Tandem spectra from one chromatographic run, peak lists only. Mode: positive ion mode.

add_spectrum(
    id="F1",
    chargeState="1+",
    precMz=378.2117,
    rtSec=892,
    mz=[97.0682,99.0772,101.0553,109.0846,111.1436,113.1306,115.0362,131.1083,137.0115,139.0789,141.1508,142.0940,153.1801,157.1638,159.1826,181.2350,231.1892,248.2126,287.2955,301.3553,315.2700,318.2640,319.1934,336.2704,343.3352,359.4053,360.3055,361.2233],
    height=[63,66,38,11,22,42,53,10,18,15,30,17,13,37,19,10,14,40,10,11,15,25,10,12,17,26,100,97]
)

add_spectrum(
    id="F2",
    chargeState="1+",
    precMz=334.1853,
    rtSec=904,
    mz=[99.1274,101.1313,111.1265,113.0523,115.1471,125.0760,130.9862,139.1240,141.1522,149.1096,153.1283,157.1008,167.1902,169.0815,171.2215,183.1581,204.1898,215.1814,248.3040,257.1381,260.1953,274.0986,299.2383,306.3199,315.3649,316.3084,317.1657,319.1523],
    height=[22,30,8,27,18,7,10,9,18,17,6,18,14,32,37,8,14,39,7,6,10,25,16,7,7,81,100,14]
)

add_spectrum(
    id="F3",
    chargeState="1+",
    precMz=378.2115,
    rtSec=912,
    mz=[95.1190,97.0658,99.1175,101.1378,111.0861,113.1146,115.0895,123.1514,125.0905,133.1579,137.0284,139.1095,142.1420,155.1928,157.0476,171.2185,214.9616,231.0839,248.1120,318.0926,327.2623,333.2610,343.1552,359.3190,360.2338,361.1937,363.3220,369.2902],
    height=[14,41,59,16,29,30,57,19,14,10,11,15,12,20,41,16,10,14,28,22,9,13,14,15,100,87,8,8]
)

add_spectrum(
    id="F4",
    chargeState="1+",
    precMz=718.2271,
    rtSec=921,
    mz=[184.1422,355.0856,357.1025,371.2441,372.1647,373.1408,429.1672,430.2278,431.2063,445.1038,446.1795,447.2192,521.3049,547.3961,585.5076,588.4064,653.2012,657.4995,658.6041,659.5974,660.4233,667.1910,669.0815,682.6015,683.4287,699.6132,700.6229,701.5747],
    height=[23,6,6,6,6,11,14,11,33,10,11,25,7,5,5,5,7,8,9,5,7,5,100,8,39,8,37,36]
)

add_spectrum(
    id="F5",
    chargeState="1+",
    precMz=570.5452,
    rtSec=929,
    mz=[123.1260,135.1322,149.1450,225.2656,328.4071,496.6003,552.4563,553.4663],
    height=[12,18,14,100,39,34,20,78]
)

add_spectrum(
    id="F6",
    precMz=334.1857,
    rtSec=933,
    mz=[99.0523,101.0668,109.1249,111.1242,113.0261,115.1158,125.0769,131.0852,141.1172,149.0421,157.1989,164.0813,167.1472,169.1194,171.0851,187.1451,204.2246,215.1820,257.1796,271.2130,274.1169,276.2356,288.1834,298.3723,299.2399,306.1730,316.1933,317.1290],
    height=[20,20,10,20,18,26,7,10,10,12,16,6,14,27,26,7,7,22,6,7,14,13,9,16,19,7,69,100]
)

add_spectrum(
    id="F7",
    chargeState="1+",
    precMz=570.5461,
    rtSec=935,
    mz=[135.1396,225.2299,328.3625,496.6989,553.5272],
    height=[18,100,44,34,31]
)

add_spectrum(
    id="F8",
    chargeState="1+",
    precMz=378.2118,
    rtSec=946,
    mz=[99.0937,101.1014,113.1161,115.1456,122.1495,141.1393,142.1205,153.1116,157.0927,159.0501,171.1362,191.2209,193.1371,195.2267,199.0128,221.1280,231.1801,248.1886,290.2729,301.1212,318.1936,325.3740,336.2743,342.1186,343.2540,359.4048,360.3134,361.2568],
    height=[43,20,30,38,6,17,7,6,18,6,13,7,7,10,5,6,6,29,7,7,16,7,6,6,19,23,100,60]
)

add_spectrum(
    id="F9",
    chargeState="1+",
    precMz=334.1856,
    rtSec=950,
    mz=[99.1319,101.1360,109.1056,111.1306,113.0449,115.1346,125.0444,139.0569,141.1688,153.0378,155.1571,157.1412,167.0917,169.1914,204.2564,215.1559,225.2003,245.1732,248.9691,257.0274,264.2726,271.2193,274.1981,275.0950,299.3139,306.2528,316.2897,317.2300],
    height=[17,22,15,7,14,18,11,12,5,7,5,12,10,22,11,12,4,4,5,9,5,8,13,6,13,7,60,100]
)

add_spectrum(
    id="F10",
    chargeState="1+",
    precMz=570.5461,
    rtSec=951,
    mz=[121.1464,135.1774,137.1691,149.1732,225.2868,328.3836,458.2419,496.5859,513.5240,514.3482,553.4686],
    height=[7,17,9,11,100,33,9,28,18,70,20]
)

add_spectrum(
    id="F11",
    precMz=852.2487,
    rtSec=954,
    mz=[283.0189,341.0941,355.0642,356.0864,357.0499,371.1372,372.1210,373.1945,430.1706,431.1479,445.2449,446.2003,447.1691,505.1741,577.2067,578.3710,579.2163,722.5080,792.6641,793.6904,814.8502,816.1633,817.1993,834.6580],
    height=[13,5,17,11,16,8,4,11,4,6,8,5,9,6,5,5,8,5,16,8,6,16,100,10]
)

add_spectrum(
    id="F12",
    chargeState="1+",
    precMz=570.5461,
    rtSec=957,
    mz=[123.0852,135.1316,149.1175,225.2472,271.3324,272.3155,328.3266,496.5876,514.3793],
    height=[4,9,5,45,6,100,16,13,12]
)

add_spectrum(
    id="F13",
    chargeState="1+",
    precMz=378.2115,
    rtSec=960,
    mz=[93.1048,95.1232,97.0464,99.1148,111.1436,113.0763,115.1369,123.1240,131.0611,141.0243,155.0566,157.0282,171.1224,195.1982,197.0782,231.1609,248.1706,278.0847,290.2226,315.2389,318.1667,340.2717,343.2859,349.2693,358.1253,359.3226,360.2462,361.1612],
    height=[12,11,44,55,28,26,45,31,13,28,15,56,10,14,8,14,45,8,10,15,23,8,26,27,8,10,100,81]
)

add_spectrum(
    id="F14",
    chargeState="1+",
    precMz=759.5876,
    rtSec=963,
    mz=[184.0587,281.0619,282.1368,429.1971,430.2549,441.2809,502.7624,503.4410,504.1412,505.1964,515.3583,569.4706,574.7476,601.4562,618.7007,619.6749,629.4158,655.5731,671.4822,685.5291,699.7015,700.5839,701.5797,713.6574,724.6791,729.8235,741.6786,742.4976],
    height=[29,34,26,28,14,13,31,15,26,22,19,14,18,14,33,26,37,14,17,13,78,100,59,16,15,30,87,52]
)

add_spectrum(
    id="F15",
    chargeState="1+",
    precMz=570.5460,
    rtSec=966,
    mz=[135.1388,149.1245,151.1112,225.2069,271.3419,272.3029,328.2914,496.4959,553.5114],
    height=[9,5,5,49,9,100,17,14,9]
)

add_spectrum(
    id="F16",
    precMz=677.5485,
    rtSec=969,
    mz=[184.0385,185.0240,186.0037,659.5365],
    height=[100,29,12,13]
)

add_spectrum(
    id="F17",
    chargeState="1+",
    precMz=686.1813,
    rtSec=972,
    mz=[207.0317,223.0634,225.0427,266.9986,281.0507,285.0093,299.0613,341.0168,355.0697,359.0283,429.0884],
    height=[4,53,24,9,47,23,45,11,100,10,16]
)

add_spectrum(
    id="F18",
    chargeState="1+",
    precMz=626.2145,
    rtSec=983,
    mz=[118.0025,122.9344,149.0451,216.8880,223.0634,225.0421,230.2166,236.2678,237.0787,262.2526,263.2566,266.9995,269.2483,270.0234,281.0513,283.2628,285.0091,299.0608,336.3315,340.3004,341.0167,355.0698,359.0288,428.3315,584.9055,614.6755],
    height=[5,5,6,4,32,12,4,5,22,16,14,13,5,5,32,11,30,22,4,5,19,100,17,5,5,5]
)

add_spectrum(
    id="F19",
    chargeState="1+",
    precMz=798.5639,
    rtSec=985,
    mz=[184.0363,444.2745,503.3676,613.5778,650.5598,680.5695,738.5864,739.5751,740.6215,781.6266],
    height=[100,5,10,11,5,7,8,8,12,7]
)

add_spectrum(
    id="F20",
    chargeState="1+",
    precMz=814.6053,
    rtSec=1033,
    mz=[146.9817,184.0729,342.3069,609.4865,629.5423,631.4684,755.4607],
    height=[40,17,4,20,8,100,13]
)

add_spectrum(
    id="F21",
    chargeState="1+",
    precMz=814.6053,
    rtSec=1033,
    mz=[627.5579,628.5858,629.5751,631.5085,755.4890,756.5591],
    height=[6,10,48,9,100,28]
)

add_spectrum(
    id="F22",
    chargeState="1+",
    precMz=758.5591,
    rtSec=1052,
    mz=[184.0644,185.0756,186.0473],
    height=[100,23,6]
)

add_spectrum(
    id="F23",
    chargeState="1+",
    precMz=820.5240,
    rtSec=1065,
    mz=[162.9556,184.0732,185.0770,319.1942,599.5035,637.4579,761.4489,820.5199],
    height=[100,31,4,6,19,4,50,22]
)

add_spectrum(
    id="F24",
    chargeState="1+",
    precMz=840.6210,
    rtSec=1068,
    mz=[184.1088,410.3433,500.4526,502.4597,520.3882,521.3354,553.4490,583.1678,584.5194,629.6965,636.4360,653.7809,654.8183,655.7003,657.6411,699.5464,753.9504,780.6998,781.6881,782.6744,794.6378,796.5726,805.0259,805.7773,808.8024,820.3551,822.7569,823.6396],
    height=[13,6,5,13,8,7,7,4,6,5,4,8,13,55,9,6,7,38,100,77,5,6,7,7,13,4,24,18]
)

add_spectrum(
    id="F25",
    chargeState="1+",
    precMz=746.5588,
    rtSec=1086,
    mz=[184.0652,185.0238,186.0369,621.5356,622.5175],
    height=[100,23,7,4,12]
)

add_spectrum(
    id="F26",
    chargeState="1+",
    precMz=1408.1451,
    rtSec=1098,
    mz=[703.7714,704.6580,705.5879,718.6906,886.7852,887.7104,888.6604],
    height=[99,100,21,5,61,85,21]
)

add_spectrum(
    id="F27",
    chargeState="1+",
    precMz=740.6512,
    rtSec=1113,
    mz=[184.0724,185.0602,186.0736,710.7990,722.7531],
    height=[100,25,8,18,13]
)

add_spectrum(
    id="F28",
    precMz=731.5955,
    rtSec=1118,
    mz=[184.0732,185.0768,186.0777],
    height=[100,26,12]
)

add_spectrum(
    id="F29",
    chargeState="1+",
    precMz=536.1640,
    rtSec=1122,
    mz=[147.0656,149.0448,167.0553,221.0843,223.0635,225.0428,239.0948,281.0508,299.0615,326.9655,341.0177,344.9762,359.0282,415.0364],
    height=[11,58,9,14,11,4,5,100,82,14,15,24,13,46]
)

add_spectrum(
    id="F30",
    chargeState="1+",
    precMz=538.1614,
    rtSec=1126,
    mz=[147.0655,149.0447,150.0437,151.0413,167.0551,221.0843,223.0649,225.0595,281.0507,282.0510,283.0479,299.0613,300.0619,301.0585,326.9654,328.9629,341.0164,342.0187,343.0155,344.9755,345.9769,346.9733,359.0292,361.0259,415.0352,416.0385,417.0344,505.1062],
    height=[17,91,13,21,14,18,15,8,82,41,91,69,31,86,7,15,7,6,20,11,9,27,7,19,13,12,100,5]
)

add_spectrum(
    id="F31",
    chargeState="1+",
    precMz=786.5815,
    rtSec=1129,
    mz=[124.9996,184.0733,185.0769,186.0777,187.0811,645.4848],
    height=[5,100,38,36,7,6]
)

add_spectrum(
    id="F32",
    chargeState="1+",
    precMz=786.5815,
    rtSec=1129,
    mz=[184.0883,185.0738,186.0698,187.1328,645.5945,743.5813],
    height=[100,39,35,6,34,40]
)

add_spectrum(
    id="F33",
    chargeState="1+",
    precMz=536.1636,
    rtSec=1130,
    mz=[147.0655,149.0447,167.0551,221.0842,223.0634,239.0947,281.0506,299.0613,326.9653,341.0175,344.9760,359.0282,415.0361],
    height=[11,55,8,14,11,5,100,80,11,15,20,12,51]
)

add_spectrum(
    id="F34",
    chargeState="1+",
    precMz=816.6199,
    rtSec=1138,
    mz=[184.1134,631.5542,675.5782,757.6606,758.5641,759.2749],
    height=[5,14,11,5,100,6]
)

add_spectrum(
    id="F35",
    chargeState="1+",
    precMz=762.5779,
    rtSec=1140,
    mz=[184.0732,185.0768,186.0776,187.0810],
    height=[100,45,45,10]
)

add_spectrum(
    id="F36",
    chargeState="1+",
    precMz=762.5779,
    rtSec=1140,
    mz=[184.0628,185.0660,186.0592,187.0799],
    height=[100,47,48,10]
)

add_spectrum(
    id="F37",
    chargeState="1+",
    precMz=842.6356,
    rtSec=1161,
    mz=[146.9817,184.0729,637.5159,659.5008,783.4946],
    height=[34,42,18,100,15]
)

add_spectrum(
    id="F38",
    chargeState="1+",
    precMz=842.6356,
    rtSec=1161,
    mz=[657.7019,659.5726,782.9330,783.6058,784.7130,842.6404],
    height=[5,11,5,100,29,6]
)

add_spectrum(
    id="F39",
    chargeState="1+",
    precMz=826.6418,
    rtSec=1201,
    mz=[92.0964,98.0664,163.0776,184.0729,238.9916,255.1584,307.9261,324.7327,335.0918,382.8055,485.8857,601.6699,650.0190,663.3408,742.2285,817.2840],
    height=[5,6,6,100,6,6,7,8,7,6,7,6,7,6,8,9]
)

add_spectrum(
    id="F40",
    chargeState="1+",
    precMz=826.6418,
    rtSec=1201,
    mz=[184.1153,462.4644,463.3051,464.3965,522.4225,533.6061,542.4348,619.5659,643.6520,644.5443,646.4569,683.6968,741.7819,764.6697,766.6906,767.7217,768.7002,773.8995,777.6923,780.6804,790.8490,791.5455,794.6559,796.9271,797.6123,808.7502,817.8445,826.6360],
    height=[11,7,3,10,2,2,2,2,3,2,3,2,2,6,6,41,42,3,2,2,3,2,4,4,3,9,3,100]
)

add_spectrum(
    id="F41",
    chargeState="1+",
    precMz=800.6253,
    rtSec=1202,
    mz=[184.0487,185.0627,186.0452,464.3605,465.3680,490.4545,502.2814,520.3101,638.1798,676.4078,712.2234,741.6169,742.5717,768.6326,771.3901],
    height=[100,26,4,18,6,8,5,25,10,9,5,11,44,10,23]
)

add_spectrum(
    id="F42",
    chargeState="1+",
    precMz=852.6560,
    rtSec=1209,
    mz=[283.2983,465.4850,490.3233,546.3552,613.7772,662.3581,669.5226,691.6844,711.5421,721.1650,790.3613,791.3898,792.5858,793.6031,794.6564,803.8107,809.7843,816.6826,817.5968,823.0883,834.5955,835.8726,836.6624,844.2241],
    height=[15,6,28,6,5,7,13,5,8,6,4,12,47,99,100,5,4,8,15,5,18,7,4,5]
)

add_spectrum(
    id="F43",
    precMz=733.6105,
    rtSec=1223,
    mz=[184.0730,185.0766,186.0772],
    height=[100,26,12]
)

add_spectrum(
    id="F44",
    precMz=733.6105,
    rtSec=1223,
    mz=[184.0635,185.0665,186.1982,715.7129],
    height=[100,32,12,17]
)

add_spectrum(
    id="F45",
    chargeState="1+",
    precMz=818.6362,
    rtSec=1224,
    mz=[184.0147,675.9762,759.5321,760.6637],
    height=[24,5,22,100]
)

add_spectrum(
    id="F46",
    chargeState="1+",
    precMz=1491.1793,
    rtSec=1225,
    mz=[731.6951,760.6700,774.6949,943.7340],
    height=[51,69,8,100]
)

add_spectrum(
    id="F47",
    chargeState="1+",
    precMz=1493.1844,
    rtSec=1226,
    mz=[731.6799,732.7307,733.7489,760.6523,761.6544,762.6346,774.7385,775.6737,776.7379,943.1400,943.8960,944.7654,945.8280],
    height=[31,60,24,43,73,37,6,8,4,7,50,100,64]
)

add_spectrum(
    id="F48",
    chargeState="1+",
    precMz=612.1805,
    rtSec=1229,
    mz=[147.0656,149.0448,167.0552,221.0843,222.0846,223.0807,239.0948,266.9989,268.9957,281.0508,282.0516,283.0482,285.0094,286.0096,287.0066,299.0615,300.0620,301.0586,355.0698,356.0705,357.0676,400.9840,401.9848,402.9827,415.0366,416.0368,417.0341,420.9925],
    height=[5,27,5,37,12,13,15,8,6,17,8,13,25,12,15,15,7,10,73,53,100,8,8,17,5,4,14,6]
)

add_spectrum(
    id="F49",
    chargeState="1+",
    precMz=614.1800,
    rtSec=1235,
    mz=[149.0448,151.0411,221.0843,222.0850,223.0804,239.0944,241.0918,268.9961,281.0504,283.0475,285.0095,286.0099,287.0068,288.0068,299.0620,300.0614,301.0589,355.0694,356.0700,357.0674,358.0676,359.0653,402.9823,403.9831,404.9808,417.0329,418.0327,419.0327],
    height=[20,9,22,11,23,9,7,7,7,16,10,8,21,7,6,7,13,19,28,100,42,60,9,7,11,10,7,8]
)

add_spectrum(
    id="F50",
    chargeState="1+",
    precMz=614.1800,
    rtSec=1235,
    mz=[223.1025,355.1558,356.1384,357.1612,358.1317,359.0859,373.1454,375.1746,581.1305,597.3814],
    height=[5,18,21,100,48,69,6,4,14,9]
)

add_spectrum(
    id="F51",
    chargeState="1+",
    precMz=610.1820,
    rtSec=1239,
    mz=[149.0447,221.0842,239.0946,266.9986,281.0507,285.0092,299.0612,355.0696,400.9844,415.0360,418.9951],
    height=[14,29,11,8,18,24,13,100,14,10,5]
)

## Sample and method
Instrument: LTQ Velos ETD
Study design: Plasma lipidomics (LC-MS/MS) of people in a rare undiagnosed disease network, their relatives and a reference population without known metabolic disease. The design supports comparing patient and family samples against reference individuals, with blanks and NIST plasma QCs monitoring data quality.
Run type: pooled QC
Method: LC-MS/MS lipidomics positive mode
Dataset: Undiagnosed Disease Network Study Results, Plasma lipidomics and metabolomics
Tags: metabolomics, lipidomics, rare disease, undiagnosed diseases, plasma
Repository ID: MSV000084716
